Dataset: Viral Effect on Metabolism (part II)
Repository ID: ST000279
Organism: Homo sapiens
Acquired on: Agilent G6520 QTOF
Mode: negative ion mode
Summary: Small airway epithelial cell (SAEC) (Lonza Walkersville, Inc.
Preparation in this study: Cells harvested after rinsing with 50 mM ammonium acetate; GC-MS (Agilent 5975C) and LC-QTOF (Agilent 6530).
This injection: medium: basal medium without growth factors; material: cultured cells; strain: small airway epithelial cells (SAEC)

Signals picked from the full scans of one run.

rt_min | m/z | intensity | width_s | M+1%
33.99 | 315.253 | 1.3e3 | 103 | -
34.01 | 430.974 | 1.7e3 | 106 | -
34.01 | 459.308 | 1.5e3 | 46 | -
34.01 | 377.189 | 1.4e3 | 70 | -
34.01 | 304.170 | 1.4e3 | 84 | -
34.01 | 446.273 | 1.2e3 | 12 | -
34.02 | 250.981 | 1.1e3 | 10 | -
34.04 | 208.937 | 1.7e3 | 7 | -
34.04 | 221.028 | 1.5e3 | 10 | -
34.04 | 135.971 | 1.3e3 | 101 | -
34.04 | 463.280 | 1.2e3 | 18 | -
34.06 | 475.299 | 1.4e3 | 30 | -
34.06 | 277.054 | 1.2e3 | 10 | -
34.06 | 473.284 | 1.2e3 | 17 | -
34.09 | 208.934 | 1.7e3 | 4 | -
34.09 | 250.036 | 1.2e3 | 14 | -
34.11 | 352.089 | 1.6e3 | 11 | -
34.11 | 443.088 | 1.5e3 | 13 | -
34.11 | 423.097 | 1.4e3 | 38 | -
34.11 | 441.107 | 1.3e3 | 28 | -
34.12 | 248.053 | 1.9e3 | 12 | -
34.12 | 269.249 | 1.5e3 | 11 | -
34.16 | 461.288 | 1.5e3 | 35 | -
34.16 | 210.924 | 1.4e3 | 55 | -
34.17 | 443.089 | 1.5e3 | 33 | -
34.17 | 234.051 | 1.3e3 | 9 | -
34.19 | 255.024 | 1.7e3 | 24 | -
34.19 | 446.268 | 1.1e3 | 11 | -
34.21 | 255.027 | 1.7e3 | 25 | -
34.21 | 407.278 | 1.7e3 | 39 | -
34.24 | 221.032 | 1.9e3 | 15 | -
34.24 | 449.277 | 1.2e3 | 23 | -
34.24 | 340.037 | 1.2e3 | 133 | -
34.24 | 609.359 | 1.2e3 | 22 | -
34.26 | 248.049 | 1.9e3 | 12 | -
34.26 | 473.278 | 1.1e3 | 10 | -
34.31 | 325.187 | 2.0e3 | 7 | -
34.31 | 263.102 | 1.8e3 | 47 | -
34.31 | 138.940 | 1.5e3 | 82 | -
34.37 | 117.000 | 1.4e3 | 96 | -
34.37 | 287.044 | 1.2e3 | 16 | -
34.37 | 390.251 | 1.1e3 | 21 | -
34.44 | 344.997 | 1.5e3 | 33 | -
34.44 | 135.972 | 1.2e3 | 20 | -
34.44 | 446.273 | 1.2e3 | 37 | -
34.46 | 326.024 | 1.3e3 | 12 | -
34.46 | 366.105 | 1.2e3 | 7 | -
34.49 | 235.045 | 1.8e3 | 47 | -
34.49 | 195.041 | 1.4e3 | 22 | -
34.49 | 419.243 | 1.2e3 | 8 | -
34.51 | 156.948 | 1.3e3 | 10 | -
34.51 | 244.989 | 1.2e3 | 24 | -
34.52 | 434.279 | 1.3e3 | 7 | -
34.52 | 365.254 | 1.3e3 | 11 | -
34.54 | 221.032 | 1.7e3 | 12 | -
34.54 | 316.063 | 1.4e3 | 83 | -
34.54 | 178.985 | 1.3e3 | 46 | -
34.56 | 235.041 | 1.6e3 | 6 | -
34.57 | 257.043 | 1.1e3 | 19 | -
34.57 | 301.071 | 1.1e3 | 20 | -
34.59 | 475.299 | 1.3e3 | 6 | -
34.64 | 287.102 | 1.6e3 | 7 | -
34.66 | 388.134 | 1.6e3 | 55 | -
34.66 | 254.022 | 1.4e3 | 10 | -
34.69 | 210.925 | 1.3e3 | 18 | -
34.71 | 447.269 | 1.6e3 | 9 | -
34.71 | 365.258 | 1.5e3 | 33 | -
34.76 | 221.029 | 1.4e3 | 9 | -
34.76 | 449.281 | 1.1e3 | 29 | -
34.86 | 178.987 | 1.2e3 | 12 | -
34.87 | 366.103 | 1.3e3 | 10 | -
34.89 | 210.920 | 1.2e3 | 9 | -
34.92 | 254.024 | 1.1e3 | 15 | -
